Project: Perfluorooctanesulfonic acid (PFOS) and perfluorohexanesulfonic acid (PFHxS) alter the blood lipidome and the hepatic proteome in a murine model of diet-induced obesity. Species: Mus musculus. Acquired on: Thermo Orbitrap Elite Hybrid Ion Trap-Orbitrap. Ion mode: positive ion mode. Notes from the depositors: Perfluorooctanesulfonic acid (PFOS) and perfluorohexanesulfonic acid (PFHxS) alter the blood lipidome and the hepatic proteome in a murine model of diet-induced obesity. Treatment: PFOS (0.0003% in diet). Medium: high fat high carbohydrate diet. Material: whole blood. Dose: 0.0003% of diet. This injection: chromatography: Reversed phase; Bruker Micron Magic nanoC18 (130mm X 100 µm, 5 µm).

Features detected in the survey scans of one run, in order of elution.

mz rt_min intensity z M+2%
429.646 45.03 1.8e3 - -
531.101 45.03 1.7e3 - -
429.438 45.03 1.7e3 - -
429.748 45.03 1.6e3 - -
366.013 45.03 1.6e3 - -
429.512 45.03 1.5e3 - -
471.135 45.03 1.5e3 - -
771.077 45.03 1.5e3 - -
428.713 45.03 1.5e3 - -
536.164 45.03 1.5e3 - -
971.243 45.03 1.4e3 - -
577.089 45.03 1.4e3 - -
493.014 45.03 1.4e3 - -
428.653 45.03 1.3e3 - -
726.212 45.03 1.3e3 - -
619.133 45.03 1.3e3 - -
760.199 45.03 1.3e3 - -
369.972 45.03 1.3e3 - -
1169.274 45.03 1.3e3 - -
429.594 45.03 1.2e3 - -
429.611 45.03 1.2e3 - -
428.621 45.03 1.2e3 - -
802.160 45.03 1.2e3 - -
429.578 45.03 1.2e3 - -
578.157 45.03 1.1e3 - -
1025.215 45.03 1.1e3 - -
593.119 45.03 1.1e3 - -
428.570 45.03 1.1e3 - -
582.102 45.03 1.1e3 - -
691.135 45.03 1.0e3 - -
573.146 45.03 9.4e2 - -
765.154 45.10 2.0e3 1 -
678.175 45.10 1.2e3 - -
362.341 45.16 3.5e3 - -
1266.320 45.16 9.6e2 - -
778.210 45.24 2.6e3 1 46
980.276 45.24 1.0e3 - -
628.513 45.31 2.5e3 - -
1055.295 45.31 8.2e2 - -
691.155 45.38 1.1e4 1 -
857.184 45.38 5.4e3 1 49
677.174 45.38 2.2e3 - -
513.143 45.38 2.1e3 - -
931.201 45.38 1.7e3 1 47
1304.314 45.38 9.6e2 - -
852.228 45.38 8.6e2 - -
1081.260 45.45 1.9e3 - -
525.111 45.45 1.2e3 - -
721.201 45.45 9.8e2 - -
576.159 45.52 3.7e3 1 -
563.144 45.52 1.0e3 - -
987.210 45.57 2.1e3 1 -
547.092 45.57 1.3e3 - -
1231.294 45.57 9.9e2 - -
857.204 45.65 4.1e3 - -
543.135 45.65 3.5e3 1 -
693.152 45.65 2.3e3 - -
1024.216 45.65 9.1e2 - -
708.203 45.65 9.0e2 - -
1228.298 45.72 5.6e3 1 36
1153.279 45.72 5.0e3 1 41
1300.318 45.72 4.1e3 1 63
538.143 45.72 3.5e3 1 29
1073.305 45.72 2.6e3 1 -
1133.268 45.72 1.5e3 1 103
1076.303 45.72 1.0e3 - -
1374.336 45.72 9.8e2 1 -
601.308 45.72 9.2e2 - -
1150.322 45.72 8.8e2 - -
541.174 45.72 8.7e2 - -
483.133 45.79 8.5e3 1 18
1077.260 45.79 8.1e3 1 87
908.256 45.79 4.9e3 - -
1151.279 45.79 4.8e3 - -
911.213 45.79 3.9e3 1 -
1221.344 45.79 3.3e3 - -
1299.317 45.79 3.1e3 - -
467.101 45.79 2.7e3 - -
970.243 45.79 2.7e3 - -
1224.341 45.79 1.7e3 - -
1295.362 45.79 1.5e3 - -
1082.380 45.79 1.4e3 1 75
1082.258 45.79 1.3e3 - -
1131.312 45.79 1.1e3 - -
827.192 45.79 8.8e2 - -
915.191 45.79 8.6e2 - -
481.209 45.87 1.0e3 - -
981.276 45.93 1.0e3 1 -
414.057 45.93 8.3e2 - -
428.628 45.99 8.8e2 - -
399.038 45.99 8.4e2 - -
685.186 46.08 1.3e4 1 38
364.357 46.21 5.7e3 - -
429.588 46.21 1.2e3 - -
429.603 46.24 1.3e3 - -
428.624 46.24 1.1e3 - -
354.721 46.24 8.2e2 - -
429.629 46.24 8.1e2 - -
929.265 46.32 1.7e3 1 -
428.584 46.32 9.6e2 - -
430.388 46.32 8.8e2 - -
650.177 46.38 2.2e3 - -
429.730 46.38 1.1e3 - -
354.638 46.38 9.7e2 - -
429.715 46.38 8.9e2 - -
636.161 46.42 1.0e3 - -
429.534 46.42 1.0e3 - -
519.102 46.42 8.4e2 - -
429.613 46.42 8.2e2 - -
429.663 46.47 1.0e3 - -
527.158 46.50 4.0e3 1 26
414.270 46.50 1.7e3 - -
393.298 46.58 1.0e3 - -
428.472 46.58 8.2e2 - -
480.205 46.64 2.8e3 - -
429.440 46.64 1.8e3 - -
429.651 46.64 1.1e3 - -
355.335 46.64 1.1e3 - -
428.482 46.64 1.0e3 - -
429.702 46.64 9.9e2 - -
355.446 46.64 9.3e2 - -
429.743 46.64 9.2e2 - -
354.613 46.64 8.3e2 - -
381.297 46.70 5.4e3 - -
694.116 46.70 1.1e3 - -
429.693 46.76 9.1e2 - -
695.113 46.76 8.8e2 - -
354.347 46.76 8.1e2 - -
429.430 46.79 9.5e2 - -
766.155 46.79 8.1e2 - -
612.162 46.86 1.3e4 1 32
429.618 46.86 1.5e3 - -
355.468 46.86 1.1e3 - -
598.133 46.93 3.3e3 - -
415.073 46.99 4.7e3 - -
571.184 47.05 1.4e3 - -
417.070 47.05 1.1e3 - -
1084.379 47.05 9.4e2 - -
489.146 47.05 8.1e2 - -
429.606 47.13 1.0e3 - -
429.561 47.13 8.1e2 - -
495.265 47.20 1.2e4 1 -
723.141 47.20 2.7e3 1 46
354.806 47.20 9.1e2 - -
429.674 47.20 8.6e2 - -
463.130 47.23 1.2e4 1 18
671.171 47.23 8.5e3 1 12
686.185 47.23 4.6e3 - -
429.642 47.23 1.1e3 - -
428.498 47.23 1.0e3 - -
428.723 47.23 1.0e3 - -
429.535 47.23 1.0e3 - -
363.250 47.23 9.0e2 - -
758.274 47.23 8.6e2 - -
354.624 47.23 8.4e2 - -
429.450 47.23 8.3e2 - -
687.183 47.30 3.7e3 1 -
358.048 47.30 2.0e3 - -
429.544 47.30 1.1e3 - -
429.635 47.30 1.1e3 - -
691.135 47.30 1.1e3 1 -
428.637 47.30 9.6e2 - -
429.494 47.30 8.3e2 - -
716.227 47.30 8.2e2 - -
429.728 47.30 8.1e2 - -
427.923 47.43 2.1e3 - -
355.452 47.43 1.1e3 - -
429.597 47.43 1.1e3 - -
429.664 47.43 9.6e2 - -
551.327 47.50 1.3e4 1 8
1082.258 47.50 8.2e2 - -
984.255 47.58 1.2e3 1 -
1131.313 47.58 1.1e3 - -
761.200 47.58 1.1e3 - -
428.389 47.58 9.6e2 - -
1025.214 47.58 8.4e2 - -
685.433 47.65 7.5e3 1 -
369.086 47.65 7.2e3 - -
439.203 47.65 2.2e3 - -
736.541 47.65 2.0e3 - -
383.141 47.65 1.4e3 - -
417.017 47.65 1.4e3 - -
355.598 47.65 1.3e3 - -
677.175 47.65 1.3e3 - -
429.792 47.65 1.2e3 - -
354.347 47.65 1.1e3 - -
785.129 47.65 1.0e3 - -
428.742 47.65 1.0e3 - -
1082.380 47.65 1.0e3 - -
355.533 47.65 9.6e2 - -
411.133 47.65 9.0e2 - -
626.037 47.65 8.8e2 - -
517.122 47.65 8.4e2 - -
930.266 47.72 1.5e3 - -
1054.296 47.72 1.1e3 - -
780.227 47.72 1.0e3 - -
355.460 47.72 9.7e2 - -
640.071 47.72 9.7e2 - -
699.056 47.72 9.5e2 - -
355.437 47.80 1.1e3 - -
989.188 47.87 1.1e3 - -
355.413 47.96 1.1e3 - -
354.771 47.96 9.9e2 - -
355.375 47.96 8.5e2 - -
721.201 48.07 1.2e3 - -
622.112 48.15 8.1e2 - -
402.345 48.20 1.5e3 - -
1136.269 48.20 1.1e3 - -
354.782 48.20 8.6e2 - -
364.357 48.27 8.1e3 1 -
543.135 48.27 7.0e3 1 28
374.102 48.27 5.7e3 - -
988.211 48.27 2.0e3 - -
559.148 48.27 1.6e3 - -
595.583 48.27 1.5e3 - -
354.347 48.27 1.4e3 - -
354.658 48.27 1.4e3 - -
990.189 48.27 1.4e3 - -
354.593 48.27 1.3e3 - -
634.149 48.27 1.2e3 - -
355.549 48.27 1.2e3 - -
767.153 48.27 1.2e3 - -
355.388 48.27 1.1e3 - -
354.604 48.27 9.0e2 - -
603.175 48.34 1.8e3 - -
649.667 48.34 1.4e3 - -
354.765 48.34 1.1e3 - -
639.215 48.38 1.6e3 - -
852.229 48.45 3.4e3 1 -
360.067 48.45 2.5e3 - -
634.111 48.45 2.2e3 - -
355.415 48.45 2.0e3 - -
476.174 48.45 1.8e3 - -
354.633 48.45 1.7e3 - -
354.625 48.45 1.5e3 - -
354.720 48.45 1.4e3 - -
619.134 48.51 7.1e3 1 -
653.193 48.51 3.2e3 - -
449.121 48.51 2.8e3 - -
714.109 48.51 2.8e3 - -
789.618 48.51 2.7e3 - -
640.071 48.51 2.7e3 1 -
355.460 48.51 2.6e3 - -
361.060 48.51 2.4e3 - -
640.631 48.51 2.1e3 - -
354.608 48.51 2.0e3 - -
1135.268 48.51 1.9e3 - -
1409.362 48.51 1.9e3 - -
820.208 48.51 1.9e3 - -
787.127 48.51 1.9e3 - -
583.120 48.51 1.9e3 - -
354.687 48.51 1.8e3 - -
626.037 48.51 1.7e3 - -
983.257 48.51 1.7e3 - -
1170.275 48.51 1.6e3 - -
354.711 48.51 1.6e3 - -
593.597 48.51 1.5e3 - -
355.502 48.51 1.5e3 - -
404.943 48.51 1.5e3 - -
504.593 48.51 1.5e3 - -
1003.284 48.51 1.5e3 - -
355.400 48.58 1.1e3 - -
390.112 48.68 2.6e3 - -
354.756 48.68 2.2e3 - -
861.326 48.68 1.9e3 - -
799.158 48.76 3.4e3 - -
355.333 48.76 3.2e3 - -
788.180 48.76 2.2e3 - -
853.247 48.76 1.5e3 - -
367.336 48.83 2.6e3 - -
790.245 48.83 1.9e3 - -
414.064 48.87 3.1e3 - -
832.293 48.87 2.1e3 - -
384.042 48.87 2.0e3 - -
517.123 48.87 1.9e3 - -
414.057 48.87 1.9e3 - -
355.358 48.87 1.7e3 - -
405.960 48.87 1.4e3 - -
429.719 48.87 1.4e3 - -
435.078 48.92 3.7e3 - -
429.791 48.92 2.4e3 - -
355.515 48.92 2.2e3 - -
355.599 48.92 2.1e3 - -
462.948 48.92 2.1e3 - -
429.642 48.92 2.0e3 - -
354.731 48.92 1.9e3 - -
355.486 48.92 1.8e3 - -
488.082 48.92 1.8e3 - -
354.776 48.92 1.5e3 - -
420.031 48.97 2.7e3 - -
355.508 48.97 2.1e3 - -
428.575 48.97 1.8e3 - -
354.762 48.97 1.6e3 - -
429.604 48.97 1.5e3 - -
354.577 48.97 1.4e3 - -
375.101 49.02 2.7e3 - -
354.337 49.02 2.6e3 - -
383.101 49.02 2.4e3 - -
428.390 49.02 2.4e3 - -
354.545 49.02 2.3e3 - -
354.806 49.04 3.5e3 - -
354.682 49.04 2.6e3 - -
428.738 49.04 2.6e3 - -
355.339 49.04 2.2e3 - -
355.532 49.04 1.9e3 - -
699.057 49.04 1.8e3 - -
636.162 49.30 1.3e4 1 -
860.325 49.30 9.1e3 - -
758.220 49.30 8.5e3 1 -
1298.357 49.30 7.9e3 - -
587.162 49.30 6.6e3 - -
702.212 49.30 4.5e3 - -
913.190 49.37 5.6e3 - -
638.214 49.44 6.4e3 - -
761.200 49.44 5.2e3 - -
647.164 49.51 1.3e4 - -
782.219 49.51 1.0e4 - -
634.111 49.51 4.5e3 - -
949.196 49.58 1.1e4 - -
671.152 49.58 6.1e3 - -
607.173 49.58 5.7e3 - -
383.331 49.64 7.8e3 - -
1076.302 49.64 5.9e3 - -
713.090 49.71 1.1e4 1 -
370.121 49.71 6.9e3 - -
1095.255 49.78 1.3e4 1 -
400.005 49.78 1.2e4 - -
471.135 49.78 9.6e3 - -
487.076 49.78 8.1e3 - -
397.117 49.85 9.1e3 - -
457.084 49.85 8.5e3 - -
684.202 49.85 8.0e3 - -
473.024 49.85 7.2e3 - -
414.057 49.85 6.4e3 - -
485.114 49.85 6.3e3 - -
552.226 49.90 1.3e4 - -
491.036 49.90 1.3e4 - -
368.389 49.90 1.1e4 - -
480.186 49.90 1.1e4 - -
535.970 49.90 1.0e4 - -
950.196 49.90 9.7e3 - -
404.979 49.90 8.4e3 - -
563.165 49.90 8.3e3 - -
490.092 49.90 8.2e3 - -
771.077 49.90 7.9e3 - -
517.123 49.90 7.4e3 - -
539.162 49.90 6.9e3 - -
1170.275 49.90 6.8e3 - -
457.120 49.90 6.3e3 - -
989.210 49.97 1.3e4 - -
607.620 49.97 1.3e4 - -
483.076 49.97 1.2e4 - -
1082.259 49.97 1.2e4 - -
951.196 49.97 1.2e4 1 -
539.243 49.97 1.1e4 - -
571.168 49.97 1.0e4 - -
787.108 49.97 1.0e4 - -
559.132 49.97 1.0e4 - -
608.989 49.97 9.9e3 - -
913.191 49.97 9.8e3 - -
537.227 49.97 9.7e3 - -
1097.256 49.97 9.7e3 - -
459.136 49.97 9.6e3 - -
670.154 49.97 9.3e3 - -
507.066 49.97 9.3e3 - -
1171.275 49.97 8.7e3 - -
485.151 49.97 7.7e3 - -
493.014 49.97 7.7e3 - -
537.535 49.97 7.4e3 - -
550.628 49.97 7.3e3 - -
551.503 49.97 7.2e3 - -
901.210 49.97 6.8e3 - -
603.140 50.04 1.3e4 - -
623.614 50.04 1.0e4 - -
549.058 50.04 1.0e4 - -
631.188 50.04 9.9e3 - -
1009.238 50.04 9.8e3 - -
366.013 50.04 7.9e3 - -
623.076 50.04 7.1e3 - -
452.175 50.04 6.6e3 - -
646.204 50.11 1.1e4 - -
914.192 50.11 9.1e3 - -
991.187 50.11 8.0e3 - -
1137.265 50.11 7.9e3 - -
1023.214 50.11 6.3e3 1 -
567.573 50.18 1.1e4 - -
600.113 50.18 8.3e3 - -
762.180 50.24 1.3e4 1 -
1304.315 50.31 1.2e4 1 -
752.194 50.31 9.8e3 - -
1374.337 50.31 8.9e3 1 -
935.198 50.31 8.5e3 - -
825.212 50.31 8.2e3 - -
860.325 50.38 1.4e4 1 -
689.229 50.38 1.3e4 - -
804.262 50.38 1.3e4 1 -
1062.229 50.38 1.1e4 1 -
832.293 50.38 1.1e4 - -
1059.250 50.38 1.0e4 - -
1061.228 50.38 9.1e3 - -
